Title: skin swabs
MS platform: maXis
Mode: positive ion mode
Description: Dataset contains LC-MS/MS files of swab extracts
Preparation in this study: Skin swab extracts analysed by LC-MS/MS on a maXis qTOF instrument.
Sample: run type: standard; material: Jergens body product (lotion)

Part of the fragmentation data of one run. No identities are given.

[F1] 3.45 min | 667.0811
30-100%: m/z 622.0292
10-30%: m/z 369.9856	646.9987	630.7905	623.0250	552.9703	325.9396	569.9012	228.1157	280.0847	331.9478	599.0118	354.9537
0-10%: m/z 308.9641	594.0283	568.9389	286.9371	355.0543	497.1237	622.9703	579.0781	531.7943

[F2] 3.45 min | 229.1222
30-100%: m/z 206.0135	172.9467	134.8817	186.9690	227.2004	193.1125

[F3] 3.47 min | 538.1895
30-100%: m/z 333.0602
10-30%: m/z 228.1209	335.0674
0-10%: m/z 260.1465	351.0797	113.0598	484.0068	333.1490	385.0138	480.4806	265.1609	477.9638	431.1088	198.8634	269.9933	522.9797	319.9732	334.0378	349.0054	372.0066	422.8304	334.0646

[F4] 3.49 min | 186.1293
30-100%: m/z 163.1144	186.1311
10-30%: m/z 143.9883	164.1358	127.0924	162.0038	142.1207
0-10%: m/z 145.9916	181.1286	162.0991	131.1723	183.9747	99.0672	131.1469

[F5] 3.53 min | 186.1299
30-100%: m/z 163.1136	186.1307	145.1060
10-30%: m/z 142.0880	163.9373	146.1062	75.0248	150.9896	127.0961	144.0881	117.9272
0-10%: m/z 168.0995	143.0860

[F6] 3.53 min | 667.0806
30-100%: m/z 622.0230	604.0406
10-30%: m/z 490.9599	329.9409	373.9665	623.0482	580.4125	393.9506	505.7617	539.9903	310.8531	546.7262
0-10%: m/z 455.9871	598.9523	463.1996	621.9436	290.9283	643.7169

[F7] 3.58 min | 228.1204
30-100%: m/z 228.1190
0-10%: m/z 208.9800

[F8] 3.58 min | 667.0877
30-100%: m/z 622.0258	623.0366
10-30%: m/z 217.1051	540.0067	540.9963	372.9605	399.9117	475.9910	422.9139	476.0241	418.6779	247.9419	312.8675	331.9448	394.9679
0-10%: m/z 336.8637	226.9166	624.4762	331.8796	566.9998

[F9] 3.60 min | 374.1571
30-100%: m/z 193.0860	374.1604	165.0517
10-30%: m/z 182.0798	349.9231	151.0584	151.0344	228.1171	210.1123	331.2260	115.0759	317.1073	342.1267	314.0932
0-10%: m/z 194.0889

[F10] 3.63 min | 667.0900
30-100%: m/z 622.0267	623.0198
10-30%: m/z 206.1480	316.8988	622.2416	228.1191	340.1769	455.9919	494.0334	333.8879	557.9971	504.8240	539.9763	624.0367	409.8919	262.0912	477.9962	398.1445	656.5134	308.8759
0-10%: m/z 576.9653	583.0798

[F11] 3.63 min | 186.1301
30-100%: m/z 163.1152	186.1291	145.1064
10-30%: m/z 147.1015	181.1207	164.1208
0-10%: m/z 168.1197	85.0998

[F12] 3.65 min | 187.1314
30-100%: m/z 163.1143	145.1064	127.0958
10-30%: m/z 165.1116	181.1727	181.1351	147.1086	163.0812	128.9646
0-10%: m/z 163.9403	162.8106

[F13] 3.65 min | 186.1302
30-100%: m/z 163.1148	186.1321	145.1044
10-30%: m/z 127.0934	164.1169
0-10%: m/z 146.1181	89.0439	98.9639	97.0396	99.0677	170.1238	128.0977

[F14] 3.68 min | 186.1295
30-100%: m/z 186.1301	163.1148	145.1047
10-30%: m/z 164.1185	128.0973
0-10%: m/z 93.0337	163.0756	96.9616	127.0953	117.9842	145.0680	181.1178	181.9504	145.9944	75.0247	142.0863	182.9566	79.0255	99.0640	127.0860	116.9626	129.0898

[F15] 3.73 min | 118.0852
30-100%: m/z 118.0876
10-30%: m/z 102.0186

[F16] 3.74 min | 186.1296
30-100%: m/z 163.1142	186.1301	164.1230
10-30%: m/z 181.1250
0-10%: m/z 99.0636	163.0874	146.1026	127.0989	145.1031	169.0919	161.0957	163.1474	125.0311	145.9326

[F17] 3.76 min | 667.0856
30-100%: m/z 622.0322	366.0717
10-30%: m/z 623.0302	494.0128	310.9963	475.2209	350.9416	622.0954	637.9731	190.9644	311.1638	540.0139	228.1163	366.0184	488.9146	382.0675	208.0597	428.8455	292.9240
0-10%: m/z 608.0334	216.9462	518.9300

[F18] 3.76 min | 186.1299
30-100%: m/z 186.1301	163.1154
10-30%: m/z 99.0604	145.1051	94.0361	75.0259	163.0934
0-10%: m/z 104.9443	181.1221	165.1123	164.1122	127.0932	168.9738	162.0066	142.9921	101.0409	96.9632	115.0569	144.1329	164.1649

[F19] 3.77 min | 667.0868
30-100%: m/z 622.0181
10-30%: m/z 623.0260	289.9412	170.9717	647.0833	321.1897	626.5055	292.9230	624.0381	228.1133	482.7384
0-10%: m/z 445.9769	540.0034	456.9933	453.9570	620.3766	571.7587	362.9938	647.9638	415.9689	254.9105	618.6769

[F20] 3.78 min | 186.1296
30-100%: m/z 186.1315	163.1146
10-30%: m/z 145.1042	181.1243	127.0918	99.0620
0-10%: m/z 126.0533	168.1134	142.0806	118.9890	146.1037	103.0595

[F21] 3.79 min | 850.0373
30-100%: m/z 808.0000	228.1198	427.1867	790.3489
10-30%: m/z 675.9597	809.0228	440.8094	676.9826	847.9445	270.1073	832.9763	599.7843	413.9981	436.9725	750.7437	609.0142	543.8069	655.9661	495.8250	606.0317	618.8649
0-10%: m/z 525.9803

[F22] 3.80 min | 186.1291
30-100%: m/z 163.1123	186.1296	145.1034	181.1249
10-30%: m/z 127.0992	158.1383	164.1141	175.1262	84.9617	114.9700	158.1199	163.9357

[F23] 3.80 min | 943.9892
30-100%: m/z 943.9927
10-30%: m/z 228.1340	244.0890	198.1239	602.1123	487.9726
0-10%: m/z 770.5565	424.6912	790.8855	776.5236	846.0805	637.9542	326.0442	877.8452	314.8004	388.0391	882.8306	907.1992	690.7614

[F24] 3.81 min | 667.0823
30-100%: m/z 622.0218	540.0182
10-30%: m/z 519.9841	338.0247	664.8276	229.9518	517.8987	570.3113	374.8726	341.2253	462.8183	372.9489
0-10%: m/z 611.0383	228.1286	485.8545	623.0215	350.9467	586.1478	574.9874	622.5641	547.4780	408.7229

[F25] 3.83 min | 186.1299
30-100%: m/z 163.1168	186.1313	145.1032	127.0957
10-30%: m/z 164.1182	99.0616	181.1244
0-10%: m/z 168.0996	151.1535	146.1482	141.0947	146.1039

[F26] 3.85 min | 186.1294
30-100%: m/z 186.1313	163.1169	127.0943	145.1060	181.1271
10-30%: m/z 146.1013	89.0416	139.0777
0-10%: m/z 159.0720	155.9710	103.0541	99.0605	163.8464

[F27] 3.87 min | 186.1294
30-100%: m/z 186.1331	163.1154	145.1034
10-30%: m/z 127.0913	181.1222	164.1161
0-10%: m/z 93.0338	182.1324	97.9696	163.0590	79.0214	145.9631	89.0445	121.0659	99.0651	129.9706	115.0542	169.1028	143.9555

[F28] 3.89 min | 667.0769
30-100%: m/z 622.0253
10-30%: m/z 507.9445	334.8376	516.9795	415.9506	397.1147	187.9480	263.0012	331.9589	333.9532	248.9817	469.0911	558.0046	167.9387	306.7702	207.9475	392.0430	542.8439
0-10%: m/z 416.9927	609.1877	539.9960	379.0497

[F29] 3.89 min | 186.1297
30-100%: m/z 163.1150	186.1321
10-30%: m/z 145.1042	127.0949
0-10%: m/z 145.8095	167.0810	181.1244	181.1076	99.0609	158.1475	146.0988	127.1173	182.1353	183.2102

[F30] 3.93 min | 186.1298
30-100%: m/z 163.1141	186.1312
10-30%: m/z 145.1031	181.1250	127.0951
0-10%: m/z 107.9504	153.0636	128.9484	93.0393	161.1078	119.9801	141.9883	146.1083	147.1122	127.1630	164.1172	97.0449	168.1230	146.8695

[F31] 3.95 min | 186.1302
30-100%: m/z 163.1142	186.1286	145.1076
10-30%: m/z 181.1270	146.1019	168.1078	101.0409	103.0595
0-10%: m/z 83.0875	164.1541	140.0889	143.9551	164.1115	153.9575	167.0333	164.9103	180.0880

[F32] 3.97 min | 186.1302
30-100%: m/z 163.1164	145.1043	186.1313
10-30%: m/z 127.0947	168.1222	164.1215	146.1094
0-10%: m/z 181.1223

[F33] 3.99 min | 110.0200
30-100%: m/z 110.0186	87.0046	99.8563

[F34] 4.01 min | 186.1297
30-100%: m/z 163.1142	186.1287
10-30%: m/z 145.1050	127.0958
0-10%: m/z 163.0863	182.1284	128.0967	103.0541	99.0614	158.1191	147.0807	164.1186	141.9594	99.0851

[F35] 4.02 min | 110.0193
30-100%: m/z 99.0158	82.9942	110.0176

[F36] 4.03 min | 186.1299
30-100%: m/z 163.1157	186.1314	145.1045
10-30%: m/z 145.1313	146.1065	118.9466	181.9322	75.0249	163.9426	114.9698	127.0935	164.1169
0-10%: m/z 161.0950	142.0842	104.0550

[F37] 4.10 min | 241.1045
30-100%: m/z 241.1047
10-30%: m/z 81.0697
0-10%: m/z 226.1971	104.8723

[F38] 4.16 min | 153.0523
30-100%: m/z 153.0526
10-30%: m/z 121.0280

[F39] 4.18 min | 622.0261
30-100%: m/z 622.0341	133.0867
10-30%: m/z 177.1123	89.0601	558.0162	539.9998
0-10%: m/z 117.0917	394.9666	270.9416	332.9377	287.9434	134.0894	291.9432	331.9523	558.9027	283.1696	355.2278	397.2577	455.9847	246.9249	265.1737	311.9464

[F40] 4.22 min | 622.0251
30-100%: m/z 622.0305
10-30%: m/z 194.9977	445.1172	540.0044	455.0836
0-10%: m/z 265.9499	249.9093	559.0790	270.9382	319.9808	230.1561	177.1236	559.0117	296.9307	475.9971	463.1376	371.9693	288.9470	350.0746	429.7455	437.9777	477.9893

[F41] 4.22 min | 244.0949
30-100%: m/z 203.0677	244.0929
10-30%: m/z 198.9885	139.1106
0-10%: m/z 198.1192	198.0284

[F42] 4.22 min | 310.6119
30-100%: m/z 176.9888	299.1078	213.0044	194.9980	140.0467	231.0167	121.0284	139.0401	95.0958	95.0641	232.0184	181.0863	254.0331
10-30%: m/z 122.0325	292.9552	158.9788	290.0935	132.8869	214.0056	218.0105	236.8876	287.0421

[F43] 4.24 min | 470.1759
30-100%: m/z 194.9977	176.9841	375.0774	357.0606	393.0851	299.1052	181.0914	380.1313	394.0968
10-30%: m/z 139.0385	357.0872	236.0244	216.0101	290.0918	376.0854	319.9923	333.0457	300.1016	329.1744	125.0966	200.1145	311.1180

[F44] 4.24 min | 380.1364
30-100%: m/z 203.0658	194.9921	375.0781	299.1094	244.0918	236.0276	176.9840
10-30%: m/z 221.0709	376.0787	299.2312	181.0924	351.0305	352.0439	139.0403	311.1131	308.1338	333.0350	293.0202	121.0243	358.0702	338.1132	262.0936

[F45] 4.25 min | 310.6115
30-100%: m/z 213.0075	194.9998	299.1123	139.0410	236.0951	236.0242	177.0013
10-30%: m/z 269.0444	219.0951	201.1481	258.8682
0-10%: m/z 154.0011

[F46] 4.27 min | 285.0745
30-100%: m/z 285.0718	253.0538	109.1040	133.0281	226.1054
10-30%: m/z 197.8860	254.0475	228.1224	240.2284	231.0477	225.2215	219.0224
0-10%: m/z 257.0925

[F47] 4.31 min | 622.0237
30-100%: m/z 622.0276
10-30%: m/z 178.1206	265.1748
0-10%: m/z 164.9607	540.0087	290.9183	513.5596	248.9150	133.0850	507.0245	292.9297	405.0743	493.9681	228.1187	289.9338	341.0687	350.8470	599.0283	475.9926	286.7658	469.0158	487.8408

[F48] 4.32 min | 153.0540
30-100%: m/z 153.0526
10-30%: m/z 94.0362	135.9617

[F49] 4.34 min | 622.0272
30-100%: m/z 622.0286
10-30%: m/z 609.0555	293.0007	289.9491
0-10%: m/z 292.9413	252.9121	87.0406	268.9814	229.9177	266.9400	417.0274	312.9227	274.9346	419.1207	539.9904	268.0013	363.1837	191.9579	312.9500	226.1012	540.9689	226.9926

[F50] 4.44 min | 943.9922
30-100%: m/z 943.9889
10-30%: m/z 228.1237	518.2541	455.1233	787.1702	760.1797	777.8823	642.6574	752.0085	735.6289	732.8826	627.9479
0-10%: m/z 229.1255	253.0491	691.7647	746.6649	910.2063	464.9744	789.4734	582.9233	381.9302

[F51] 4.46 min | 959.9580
30-100%: m/z 959.9678	168.0752	250.1772
10-30%: m/z 653.8605	326.1946	919.0581	793.8650	867.9030	690.8863	593.2221	421.7081	633.9691	412.0964	539.7368	877.6749	900.7849	897.8834	626.8799	569.8392	591.7826

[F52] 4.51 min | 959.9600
30-100%: m/z 959.9532	718.7267	471.1054	346.9642	397.9686
10-30%: m/z 422.6615	949.5126	251.0762	674.9125	819.6029	428.7832	926.0117	272.8178	806.8513	631.3260	546.6994	907.2284	499.0237	430.7114	957.9888	687.6966	872.0381

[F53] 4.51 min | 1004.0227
30-100%: m/z 943.9903	944.9774	943.9237	126.0248
10-30%: m/z 472.2300	778.6859	580.8377	966.3917	699.2515	1001.6355	900.4843	841.7272	944.2320	871.8834
0-10%: m/z 955.3294	955.3742	967.3603	561.2609

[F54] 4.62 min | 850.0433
30-100%: m/z 807.9998	675.9757	228.1206
10-30%: m/z 143.0614	481.0308	661.0110	544.9788	809.0170	680.9028	455.9729	395.9825	361.0634	586.5253	648.9846	651.8438	531.7815	605.4080	501.8422	834.1025	545.5910
0-10%: m/z 555.0862	320.9017

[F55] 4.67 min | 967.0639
30-100%: m/z 922.0106
10-30%: m/z 923.0158	678.9565
0-10%: m/z 379.1251	844.9231	321.9271	201.1178	475.1874	115.0369	261.0954	759.8745	717.8340	340.9863	922.1458	494.1096	454.8023	355.2028	489.9671	228.1225	677.9615	924.0115	790.9716

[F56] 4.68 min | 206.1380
30-100%: m/z 206.1412
10-30%: m/z 188.1286
0-10%: m/z 189.0934	124.0758	102.0739	170.1146	164.0908	201.1203	189.1246

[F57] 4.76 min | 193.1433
30-100%: m/z 82.0646	107.9676	83.0716
10-30%: m/z 84.0822
0-10%: m/z 121.0974

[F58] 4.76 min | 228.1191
30-100%: m/z 228.1199
10-30%: m/z 197.9893

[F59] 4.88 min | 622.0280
30-100%: m/z 622.0293
10-30%: m/z 413.9746
0-10%: m/z 540.0009	289.9443	573.0333	311.9427	391.9844	500.3330	334.9699	250.0296	393.9749	498.8837	309.9538	352.9427	455.9819	269.9511	164.9625	331.9524	306.7718	619.9982	224.9593	394.0222

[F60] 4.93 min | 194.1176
30-100%: m/z 194.1184
10-30%: m/z 143.9989

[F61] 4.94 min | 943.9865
30-100%: m/z 943.9859
10-30%: m/z 229.1166	746.1273	228.1233	310.7606	527.9632	585.1044	775.5432	906.8948	924.9847	701.1415	865.2402
0-10%: m/z 880.9431	830.2728	699.0430	346.2711	903.4988	766.6597	766.6212

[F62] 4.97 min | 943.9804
30-100%: m/z 268.1406	941.6919	358.7763	798.3105	938.3016	903.3040	741.2560	322.8555	428.1199	419.1099	318.8789	738.9473	709.8715	894.6436	286.0789	511.7649	764.1176
10-30%: m/z 492.4388	742.7082

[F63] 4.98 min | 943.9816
30-100%: m/z 943.9880
10-30%: m/z 348.9815	178.9074	192.1284	110.0684	101.0663	298.1378	169.0437	228.1152	771.1532	708.8328	941.2202	581.9216	734.0507	419.2707	539.1127	411.2313	608.4022
0-10%: m/z 474.9277	439.7219	793.6756	641.0378
